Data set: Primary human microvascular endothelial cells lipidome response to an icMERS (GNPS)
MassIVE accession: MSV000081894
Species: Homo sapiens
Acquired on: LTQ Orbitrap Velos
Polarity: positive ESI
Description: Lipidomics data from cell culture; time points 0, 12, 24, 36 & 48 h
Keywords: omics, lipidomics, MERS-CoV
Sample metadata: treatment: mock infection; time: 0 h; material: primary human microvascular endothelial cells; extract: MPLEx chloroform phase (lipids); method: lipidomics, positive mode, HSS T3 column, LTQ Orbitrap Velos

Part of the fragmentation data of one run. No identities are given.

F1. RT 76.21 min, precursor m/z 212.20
141.1838 = 100%
194.1925 = 93%
58.0767 = 88%
123.1651 = 38%
170.1631 = 14%
99.1159 = 13%
184.0986 = 10%
167.2078 = 6%
164.0401 = 6%
189.1104 = 6%
137.1042 = 5%
113.0836 = 5%
114.1105 = 5%
55.0506 = 4%
180.1374 = 4%
185.1122 = 3%
71.0377 = 3%

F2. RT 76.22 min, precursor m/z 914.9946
914.9945 = 100%
123.1161 = 13%
184.0722 = 12%
896.9583 = 11%
95.0849 = 10%
109.1010 = 7%
111.1159 = 6%
736.9766 = 4%
577.9290 = 4%
121.0997 = 4%
472.8764 = 4%
309.9413 = 4%
172.2013 = 4%
439.3646 = 4%
184.0439 = 4%
201.1989 = 4%
368.3994 = 4%
403.2426 = 4%

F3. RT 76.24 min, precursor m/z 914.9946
898.0339 = 100%
897.1268 = 37%
880.0768 = 26%
879.3138 = 7%
896.3610 = 2%

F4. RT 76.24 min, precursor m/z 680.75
357.3905 = 100%
358.3935 = 49%
356.3876 = 48%
339.3802 = 4%
680.7584 = 2%
338.3766 = 2%

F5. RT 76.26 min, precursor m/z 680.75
358.4263 = 100%

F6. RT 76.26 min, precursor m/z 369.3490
369.3503 = 100%
161.1318 = 12%
147.1163 = 11%
135.1163 = 9%
175.1474 = 6%
243.2097 = 6%
259.2410 = 6%
109.1006 = 5%
149.1318 = 5%
215.1785 = 5%
257.2254 = 5%
189.1630 = 4%
95.0849 = 4%
203.1787 = 4%
233.2255 = 4%
287.2719 = 4%
229.1940 = 3%
163.1475 = 3%
273.2564 = 3%
123.1163 = 3%
247.2411 = 3%
219.2101 = 2%
121.1006 = 2%
201.1631 = 2%
133.1006 = 2%
217.1941 = 2%
205.1944 = 2%
111.1163 = 2%
97.1005 = 2%
107.0849 = 2%
137.1319 = 2%
261.2574 = 2%
193.1943 = 1%
245.2256 = 1%
179.1788 = 1%
177.1631 = 1%

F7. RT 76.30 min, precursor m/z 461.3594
289.0727 = 100%
303.0877 = 82%
141.1056 = 73%
155.1344 = 56%
99.0675 = 46%
307.1541 = 35%
321.1642 = 27%
148.9596 = 9%
443.3988 = 8%
113.0927 = 5%
83.0920 = 5%
166.9687 = 3%
403.2313 = 3%

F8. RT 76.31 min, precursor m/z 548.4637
490.3313 = 100%
95.0839 = 27%
268.2997 = 24%
253.1673 = 22%
133.9986 = 20%
92.8884 = 20%
423.0103 = 20%
319.8915 = 20%
338.8392 = 19%
96.0002 = 19%
318.1160 = 18%
164.9611 = 18%
107.8732 = 18%
95.8545 = 18%
175.9560 = 18%
97.9458 = 17%
229.7968 = 17%

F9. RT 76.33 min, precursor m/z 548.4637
490.3848 = 100%
530.4010 = 77%
531.3223 = 67%
313.3259 = 32%
270.3087 = 24%
491.5074 = 19%
532.1451 = 12%
417.4372 = 10%
493.3627 = 10%
513.0317 = 9%
444.3647 = 9%
316.0702 = 8%
273.7075 = 8%
380.3482 = 8%
511.3883 = 8%
480.8380 = 7%
435.4460 = 7%
251.1942 = 6%
456.4808 = 5%
475.7377 = 5%
179.1951 = 5%
305.1535 = 5%
476.5497 = 5%
460.4054 = 5%
418.3655 = 5%
421.4821 = 5%
408.4138 = 5%
503.0509 = 5%
532.9362 = 5%
506.1840 = 5%
239.2095 = 5%
539.0374 = 5%
505.3049 = 4%
249.0957 = 4%
454.4882 = 4%
349.3431 = 4%

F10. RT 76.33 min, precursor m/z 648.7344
648.7358 = 100%
648.5186 = 1%
648.4687 = 1%
647.7194 = 1%
648.5646 = 1%
648.4179 = 1%
648.3690 = 1%
648.3188 = 1%
648.9675 = 1%

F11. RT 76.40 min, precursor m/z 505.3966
487.5513 = 100%
488.4456 = 28%
476.0762 = 20%
469.5249 = 14%
445.5065 = 12%
444.6864 = 12%
282.9569 = 12%
235.1051 = 10%
411.0735 = 9%
497.5702 = 9%
351.2944 = 8%
486.8650 = 8%
446.2142 = 7%
387.8290 = 7%
423.2688 = 6%
449.3340 = 6%
322.3458 = 6%
266.2407 = 5%
281.3305 = 5%
128.1063 = 5%
310.2841 = 4%
470.5271 = 4%
418.7075 = 3%
321.1820 = 3%
109.1072 = 3%
111.1316 = 3%
181.0992 = 3%
435.7066 = 2%
177.1831 = 2%
413.5054 = 2%
421.2372 = 2%
223.2851 = 2%
165.1042 = 2%
468.8471 = 2%

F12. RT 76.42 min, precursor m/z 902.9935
886.1846 = 100%
885.3156 = 26%
603.6312 = 10%
590.7912 = 6%
884.3314 = 4%
646.8376 = 3%

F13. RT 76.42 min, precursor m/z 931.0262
931.0269 = 100%
618.6885 = 39%
646.7202 = 18%
913.0168 = 17%
619.6917 = 15%
914.0198 = 12%
647.7233 = 7%
352.3925 = 7%
622.6835 = 4%
324.3614 = 3%
604.6732 = 3%
590.6572 = 3%
674.7505 = 3%
650.7162 = 2%
632.7046 = 2%
623.6860 = 1%
353.3957 = 1%
675.7534 = 1%
350.3768 = 1%
605.6765 = 1%
338.3767 = 1%
591.6608 = 1%

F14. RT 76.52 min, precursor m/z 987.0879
970.1061 = 100%
987.0840 = 69%
969.2280 = 44%
968.3553 = 10%
687.7595 = 8%
950.9792 = 6%
631.6246 = 6%
952.1074 = 6%
929.2059 = 5%
659.5038 = 4%
945.1776 = 4%
356.3554 = 3%
663.8797 = 3%
748.9008 = 3%
300.3699 = 2%
733.9277 = 2%
603.6479 = 2%
601.3907 = 2%
281.2560 = 2%
575.4901 = 2%
941.1343 = 2%
903.4719 = 2%

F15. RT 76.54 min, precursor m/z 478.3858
460.3172 = 100%
461.2554 = 26%
421.2199 = 14%
418.2219 = 12%
168.0817 = 9%
420.1298 = 8%
419.1524 = 8%
433.4354 = 6%
392.4168 = 6%
377.0975 = 5%
352.2686 = 5%
162.1904 = 5%
443.5129 = 5%
394.3366 = 5%
309.3306 = 5%
291.0184 = 4%
400.0846 = 4%
310.2151 = 4%
386.0493 = 4%
442.4545 = 3%
240.9957 = 3%
341.3569 = 3%
367.3447 = 3%
337.3525 = 3%
380.4675 = 3%
239.2435 = 3%
247.1998 = 3%
462.3035 = 3%
379.2868 = 3%
308.7003 = 3%
267.1766 = 3%
414.4439 = 3%
470.8448 = 2%
329.1149 = 2%
362.1691 = 2%
449.4671 = 2%

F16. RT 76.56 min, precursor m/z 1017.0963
1000.2134 = 100%
999.4507 = 10%
982.3381 = 2%

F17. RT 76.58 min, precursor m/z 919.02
902.1873 = 100%
901.1183 = 25%
900.2455 = 8%
590.9693 = 6%
562.7609 = 5%
617.7570 = 5%
619.7736 = 4%
595.7651 = 4%
812.8683 = 4%
873.1237 = 3%
884.0873 = 3%
605.6575 = 3%
646.8728 = 3%
576.8412 = 3%
871.4836 = 3%
305.1771 = 3%
857.2756 = 3%
842.0609 = 3%
610.7744 = 3%
791.3285 = 2%
340.1758 = 2%
859.2620 = 2%
563.7067 = 2%
663.7147 = 2%
675.9246 = 2%
662.7778 = 2%
883.1140 = 2%
504.5975 = 2%
858.1870 = 2%
874.4025 = 2%
520.6747 = 2%
806.3209 = 2%
845.5707 = 2%
591.7734 = 2%
761.0610 = 2%
267.2356 = 2%

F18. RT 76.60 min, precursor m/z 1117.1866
1099.3615 = 100%
1064.3542 = 53%
1082.4109 = 36%
1052.3636 = 36%
1098.6642 = 30%
1100.3826 = 25%
1054.4280 = 21%
1029.0236 = 20%
1066.3795 = 17%
1046.0514 = 17%
1010.1979 = 13%
1024.3854 = 11%
962.3666 = 11%
964.2136 = 11%
994.3753 = 10%
1042.2467 = 10%
1083.2925 = 10%
630.8747 = 9%
1060.2097 = 9%
760.7654 = 8%
907.3037 = 8%
661.8316 = 8%
1032.2975 = 7%
950.2440 = 7%
858.2616 = 7%
706.2792 = 7%
656.8276 = 7%
787.9255 = 6%
1018.4314 = 6%
499.6554 = 6%
936.2866 = 6%
1003.4524 = 6%
896.2634 = 6%
1020.4244 = 6%
1097.5098 = 5%
1061.2675 = 5%

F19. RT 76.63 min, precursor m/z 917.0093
900.0636 = 100%
899.3025 = 43%
898.5091 = 7%
356.3128 = 3%
870.9250 = 2%

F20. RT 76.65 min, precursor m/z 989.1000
972.0693 = 100%
971.1756 = 33%
689.7836 = 13%
715.5925 = 10%
632.7151 = 6%
661.7299 = 6%
687.7579 = 5%
577.6915 = 5%
198.1627 = 5%
343.2583 = 4%
479.7369 = 4%
665.7996 = 4%
928.6323 = 4%
935.1141 = 4%
926.0699 = 3%
819.3876 = 3%
605.6395 = 3%
960.9354 = 3%
761.5360 = 3%
278.2441 = 3%
660.7612 = 3%
943.3544 = 3%
840.0906 = 3%
938.9274 = 3%
421.4291 = 3%
919.3600 = 3%
864.9507 = 3%
949.2379 = 2%
651.5937 = 2%
633.6056 = 2%
240.0591 = 2%

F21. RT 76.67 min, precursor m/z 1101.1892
1084.2423 = 100%
1066.1823 = 87%
1083.2158 = 45%
1048.1719 = 41%
801.9517 = 19%
689.6198 = 14%
717.6843 = 10%
1041.0654 = 9%
1038.1442 = 8%
687.6867 = 7%
827.9250 = 7%
715.7319 = 7%
1046.0378 = 6%
1069.2450 = 5%
1064.4554 = 5%
829.9850 = 5%
534.1857 = 4%
968.3050 = 4%
1044.0664 = 4%
298.1310 = 4%
950.0236 = 4%
1093.7137 = 4%
849.5237 = 3%
745.8430 = 3%
868.8673 = 3%
971.3450 = 3%
732.7018 = 3%
535.6744 = 3%
1060.0273 = 3%
1067.1172 = 3%
1056.5333 = 3%
992.3025 = 3%
1054.3230 = 3%
753.8541 = 3%
691.8719 = 2%
773.4725 = 2%

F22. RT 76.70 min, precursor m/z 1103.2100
1085.2892 = 100%
1067.2662 = 11%
1068.2563 = 10%
1086.3348 = 7%
1050.3074 = 4%

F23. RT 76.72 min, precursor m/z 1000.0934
983.1423 = 100%
984.1186 = 81%
966.0157 = 42%
964.3335 = 8%
984.8572 = 7%
903.1897 = 7%
328.3409 = 6%
621.7566 = 6%
943.1511 = 5%
736.9374 = 5%
941.0276 = 4%
776.9088 = 4%
847.2075 = 4%
888.0775 = 4%
749.2129 = 3%
941.7631 = 3%
342.4183 = 3%
336.8091 = 3%
746.8839 = 3%
731.0022 = 3%
770.0236 = 3%
902.5284 = 3%
802.0543 = 3%
263.2520 = 3%
286.1490 = 3%
408.4039 = 2%
976.3555 = 2%
944.1656 = 2%
579.7438 = 2%
647.7976 = 2%
704.6325 = 2%
689.8660 = 2%
479.4337 = 2%
792.1132 = 2%
760.0432 = 2%
955.1403 = 2%

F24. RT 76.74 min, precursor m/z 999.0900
982.1732 = 100%
981.1335 = 93%
964.1529 = 55%
901.1754 = 41%
943.1910 = 20%
941.1384 = 18%
963.0969 = 12%
957.1693 = 11%
914.9908 = 9%
620.8286 = 9%
949.1495 = 7%
754.0625 = 5%
939.3040 = 5%
859.0330 = 5%
788.8687 = 5%
942.1396 = 5%
705.0339 = 4%
926.0916 = 4%
731.8799 = 4%
619.8436 = 3%
873.0895 = 3%
965.2641 = 3%
774.9977 = 3%
967.2573 = 3%
265.2451 = 3%
838.0572 = 3%
938.3764 = 3%
519.8473 = 3%
961.1084 = 3%
866.0619 = 3%
912.4261 = 3%
911.6224 = 3%
445.3318 = 2%
662.9337 = 2%
746.6403 = 2%
915.6116 = 2%

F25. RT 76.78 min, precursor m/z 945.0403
928.1071 = 100%
927.4893 = 41%
926.3999 = 7%

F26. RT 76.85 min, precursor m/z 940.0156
922.1096 = 100%
923.1364 = 10%
870.0564 = 10%
884.0693 = 9%
856.0649 = 9%
729.9692 = 8%
701.8879 = 7%
645.8702 = 6%
757.9582 = 6%
463.6509 = 6%
786.0436 = 6%
659.8185 = 6%
603.7449 = 5%
295.3536 = 5%
772.0680 = 5%
842.1327 = 5%
351.4091 = 5%
800.0458 = 5%
687.8888 = 5%
617.8267 = 5%
631.8507 = 5%
561.6807 = 5%
882.1520 = 5%
673.8903 = 4%
323.3292 = 4%
814.0256 = 4%
715.9571 = 4%
491.7144 = 4%
533.6921 = 4%
421.4948 = 4%
477.6987 = 4%
827.8801 = 4%
547.6506 = 4%
743.9287 = 4%
575.7960 = 4%
866.1306 = 3%

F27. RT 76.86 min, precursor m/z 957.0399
957.0383 = 100%
123.1164 = 8%
109.1009 = 7%
95.0848 = 6%
939.0118 = 6%
111.1157 = 5%
125.1319 = 4%
97.1008 = 4%
341.4061 = 4%
657.7885 = 4%
521.5117 = 4%
582.8929 = 3%
492.5208 = 3%
487.5728 = 3%
769.1550 = 3%
115.9651 = 3%
732.7558 = 3%
105.0043 = 3%
184.0715 = 3%
184.0567 = 3%
478.1637 = 3%
213.8796 = 3%
298.9463 = 3%
404.8391 = 3%
534.8573 = 3%
126.9581 = 3%
162.1686 = 3%

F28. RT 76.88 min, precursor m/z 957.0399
940.0764 = 100%
921.9885 = 26%
939.1738 = 25%
938.4371 = 4%

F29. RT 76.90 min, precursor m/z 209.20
149.0555 = 100%
191.0396 = 89%
167.0038 = 57%

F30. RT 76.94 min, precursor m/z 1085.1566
1011.1338 = 100%
364.7595 = 63%
97.1004 = 60%
304.0401 = 55%
686.1584 = 49%
355.9449 = 48%
104.0933 = 48%
263.3188 = 47%
1042.6593 = 45%
194.8713 = 45%
676.5789 = 43%
101.9672 = 42%
243.9201 = 41%
320.8092 = 41%
541.9909 = 41%
101.0920 = 41%
239.8443 = 40%
178.9272 = 40%
94.0810 = 38%
154.8859 = 38%
246.2123 = 36%

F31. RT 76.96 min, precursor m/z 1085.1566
1050.1116 = 100%
1068.1805 = 34%
1032.2296 = 17%
1067.2251 = 16%
1011.1929 = 6%
1006.2010 = 2%

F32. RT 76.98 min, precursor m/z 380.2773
362.3593 = 100%
363.3382 = 38%
321.2540 = 37%
320.2178 = 20%
296.2120 = 18%
338.3569 = 17%
339.3514 = 17%
345.2277 = 16%
324.2785 = 13%
348.1734 = 10%
344.2863 = 10%
264.3077 = 9%
317.0214 = 8%
346.3649 = 8%
208.1672 = 8%
278.3444 = 7%
284.1613 = 7%
224.2426 = 6%
266.8397 = 6%
259.1081 = 6%
193.1911 = 6%
263.2084 = 6%
110.1301 = 5%
163.1928 = 5%
306.2858 = 5%
154.1820 = 5%
222.1097 = 4%
253.1911 = 4%
124.0195 = 3%
122.0995 = 3%
310.2958 = 3%
148.8486 = 3%
165.1042 = 3%
194.2153 = 2%

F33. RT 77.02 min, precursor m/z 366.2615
309.1080 = 100%
340.1854 = 42%
349.3302 = 30%
240.1241 = 9%
307.3793 = 6%
292.1942 = 6%
147.1614 = 5%
268.2759 = 5%
184.1358 = 4%
281.3439 = 4%
177.1518 = 3%
345.7916 = 3%
311.1192 = 3%
212.1964 = 3%
282.2918 = 3%
164.0493 = 2%
181.1017 = 2%
270.2543 = 2%

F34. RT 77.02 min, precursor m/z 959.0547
959.0570 = 100%
646.7202 = 11%
941.0472 = 5%
647.7230 = 4%
942.0510 = 4%
650.7132 = 1%
632.7041 = 1%

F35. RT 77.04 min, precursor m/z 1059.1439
201.1262 = 100%
731.5506 = 36%
565.9872 = 31%
1047.3090 = 31%
145.0515 = 31%
897.2121 = 31%
500.3867 = 30%
205.8937 = 30%
323.7562 = 29%
993.2083 = 28%
532.5715 = 27%
256.7126 = 27%
212.2299 = 27%
340.3497 = 25%
160.1274 = 25%
212.2171 = 24%
96.9974 = 24%

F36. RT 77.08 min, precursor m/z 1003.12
1003.1147 = 100%
986.1818 = 66%
985.2331 = 37%
343.3336 = 5%
929.2631 = 5%
968.1384 = 5%
967.4232 = 4%
732.7028 = 4%
737.5347 = 4%
578.1786 = 4%
356.4105 = 4%
942.2603 = 3%
731.7133 = 3%
267.1956 = 3%
575.6123 = 3%
265.8595 = 3%
957.0802 = 3%
750.7686 = 3%
697.3345 = 3%
651.7941 = 2%
783.6550 = 2%
776.7784 = 2%
469.3454 = 2%
606.7399 = 2%
375.4420 = 2%
656.8441 = 2%
974.1926 = 2%
844.1707 = 2%
734.8628 = 2%
943.8400 = 2%
875.2758 = 2%
357.4247 = 2%
700.6588 = 2%
373.3790 = 2%
492.8564 = 2%
868.9449 = 2%

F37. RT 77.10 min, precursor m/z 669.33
652.3051 = 100%
295.2441 = 73%
552.6283 = 23%
340.0292 = 23%
651.0458 = 19%
277.2760 = 10%
608.7806 = 3%
481.3809 = 3%
283.3102 = 3%
634.3107 = 2%
606.6652 = 2%
573.7294 = 2%

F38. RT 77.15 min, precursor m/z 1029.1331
1012.1384 = 100%
1011.0479 = 28%
994.1223 = 10%
998.9291 = 10%
1010.4227 = 6%
971.2059 = 5%
976.2359 = 4%
607.6914 = 4%
986.1800 = 3%
1019.6317 = 3%
840.1387 = 3%
286.2779 = 2%
774.2075 = 2%
979.3316 = 2%
733.9478 = 2%
1001.3477 = 2%

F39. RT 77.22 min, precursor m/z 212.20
141.1656 = 100%
152.1998 = 77%
195.1200 = 74%
166.0071 = 47%
155.1819 = 39%
58.0032 = 27%
136.1589 = 26%
126.1373 = 19%
127.1354 = 14%
184.1450 = 13%
180.2041 = 12%
169.1851 = 12%
171.0322 = 7%
124.1147 = 7%
72.9700 = 7%
170.0792 = 7%
113.1535 = 4%
142.1492 = 3%
130.1308 = 2%

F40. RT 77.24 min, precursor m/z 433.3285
275.0934 = 100%
289.1368 = 85%
127.1164 = 75%
141.1181 = 65%
85.0900 = 34%
293.2332 = 29%
307.2043 = 24%
149.0422 = 17%
415.4087 = 11%
416.2610 = 9%
321.0441 = 8%
323.0675 = 5%
113.0334 = 3%
210.9474 = 2%
318.9001 = 2%
346.3048 = 2%
287.9442 = 2%
